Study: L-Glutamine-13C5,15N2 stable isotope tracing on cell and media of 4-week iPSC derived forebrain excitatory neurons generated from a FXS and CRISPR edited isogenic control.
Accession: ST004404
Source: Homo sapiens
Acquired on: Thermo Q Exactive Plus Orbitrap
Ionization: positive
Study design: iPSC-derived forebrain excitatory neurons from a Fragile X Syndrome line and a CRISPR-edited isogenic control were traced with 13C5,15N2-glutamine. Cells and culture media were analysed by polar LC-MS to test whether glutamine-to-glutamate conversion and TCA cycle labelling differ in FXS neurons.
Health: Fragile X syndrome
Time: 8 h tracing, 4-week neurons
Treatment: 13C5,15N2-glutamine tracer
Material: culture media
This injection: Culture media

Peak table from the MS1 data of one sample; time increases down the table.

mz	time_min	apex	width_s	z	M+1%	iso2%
100.051	0.63	2.8e5	117	-	-	-
167.093	0.63	2.3e5	112	-	-	-
175.098	0.63	2.1e5	118	-	-	-
130.123	0.63	1.5e5	105	-	-	-
181.108	0.63	1.5e5	107	-	-	-
141.102	0.63	1.1e5	108	-	-	-
150.066	0.63	1.1e5	110	-	-	-
142.098	0.63	9.0e4	108	-	-	-
180.077	0.63	5.0e4	97	-	-	-
219.124	0.63	4.1e4	12	-	-	-
173.165	0.63	3.9e4	10	-	-	-
182.129	0.63	3.2e4	29	-	-	-
171.138	0.63	3.1e4	40	-	-	-
138.103	0.65	1.7e5	113	-	-	-
198.149	0.65	8.8e4	75	-	-	-
220.119	0.65	6.1e4	104	-	-	-
198.124	0.65	5.1e4	107	-	-	-
223.169	0.65	4.8e4	26	-	-	-
133.062	0.65	4.8e4	17	-	-	-
204.088	0.65	4.1e4	20	-	-	-
96.056	0.67	1.3e5	94	-	-	-
215.077	0.70	5.0e4	97	-	-	-
225.196	0.70	3.9e4	56	-	-	-
213.233	0.72	5.8e4	29	-	-	-
133.101	0.72	3.8e4	65	-	-	-
192.113	0.72	3.5e4	30	-	-	-
234.149	0.75	4.4e4	78	-	-	-
192.102	0.75	3.9e4	79	-	-	-
136.112	0.75	3.7e4	25	-	-	-
95.024	0.75	3.6e4	10	-	-	-
270.315	0.75	3.6e4	13	-	-	-
119.061	0.75	3.5e4	7	-	-	-
340.394	0.77	4.8e4	39	-	-	-
166.123	0.77	3.8e4	71	-	-	-
134.071	0.79	1.7e5	117	-	-	-
196.133	0.79	3.2e4	45	-	-	-
99.092	0.82	2.4e5	110	-	-	-
160.087	0.82	3.7e4	13	-	-	-
337.296	0.84	6.0e4	48	-	-	-
205.086	0.84	4.2e4	32	-	-	-
159.100	0.84	4.2e4	9	-	-	-
237.164	0.84	3.5e4	7	-	-	-
83.050	0.84	3.4e4	52	-	-	-
164.093	0.87	1.6e5	114	-	-	-
209.060	0.87	4.6e4	42	-	-	-
214.144	0.87	4.0e4	39	-	-	-
142.159	0.87	3.7e4	33	-	-	-
140.093	0.87	3.3e4	9	-	-	-
254.175	0.89	3.9e4	27	-	-	-
130.050	0.89	3.5e4	14	-	-	-
200.201	0.92	4.1e4	22	-	-	-
206.154	0.92	4.1e4	36	-	-	-
167.107	0.92	3.9e4	43	-	-	-
239.128	0.92	3.6e4	20	-	-	-
192.124	0.92	3.5e4	9	-	-	-
290.269	0.92	3.4e4	30	-	-	-
235.181	0.92	3.4e4	23	-	-	-
89.060	0.92	3.3e4	61	-	-	-
286.238	0.94	4.4e4	42	-	-	-
306.072	0.94	3.4e4	13	-	-	-
120.102	0.96	1.4e5	104	-	-	-
127.098	0.96	3.5e4	33	-	-	-
152.118	0.96	3.4e4	35	-	-	-
148.087	0.99	1.8e5	113	-	-	-
126.103	0.99	1.5e5	114	-	-	-
133.063	1.01	3.6e4	26	-	-	-
96.064	1.04	3.4e4	14	-	-	-
190.098	1.04	3.2e4	36	-	-	-
280.163	1.06	4.2e4	35	-	-	-
326.280	1.06	4.0e4	32	-	-	-
110.072	1.08	9.0e5	124	-	-	-
237.196	1.08	8.3e5	62	-	-	-
154.990	1.08	1.5e5	7	-	-	-
111.067	1.08	7.7e4	91	-	-	-
194.104	1.08	6.8e4	62	-	-	-
124.051	1.08	4.6e4	56	-	-	-
158.093	1.08	4.6e4	43	-	-	-
219.124	1.08	4.0e4	19	-	-	-
311.269	1.08	3.7e4	32	-	-	-
138.077	1.08	3.7e4	16	-	-	-
159.077	1.08	3.4e4	25	-	-	-
114.075	1.08	3.3e4	12	-	-	-
98.985	1.08	3.2e4	13	-	-	-
133.063	1.11	3.8e4	27	-	-	-
175.090	1.11	3.3e4	25	-	-	-
340.394	1.11	3.2e4	13	-	-	-
214.253	1.11	3.2e4	14	-	-	-
170.081	1.13	4.2e4	27	-	-	-
209.154	1.13	4.0e4	75	-	-	-
210.197	1.16	5.3e4	61	-	-	-
119.090	1.16	4.9e4	89	-	-	-
136.048	1.16	4.1e4	26	-	-	-
185.129	1.16	4.1e4	39	-	-	-
241.180	1.16	3.1e4	13	-	-	-
238.199	1.18	1.2e5	56	-	-	-
200.093	1.18	3.7e4	38	-	-	-
256.263	1.18	3.7e4	16	-	-	-
253.191	1.18	3.5e4	12	-	-	-
199.217	1.20	1.8e5	25	-	-	-
100.059	1.20	3.8e4	23	-	-	-
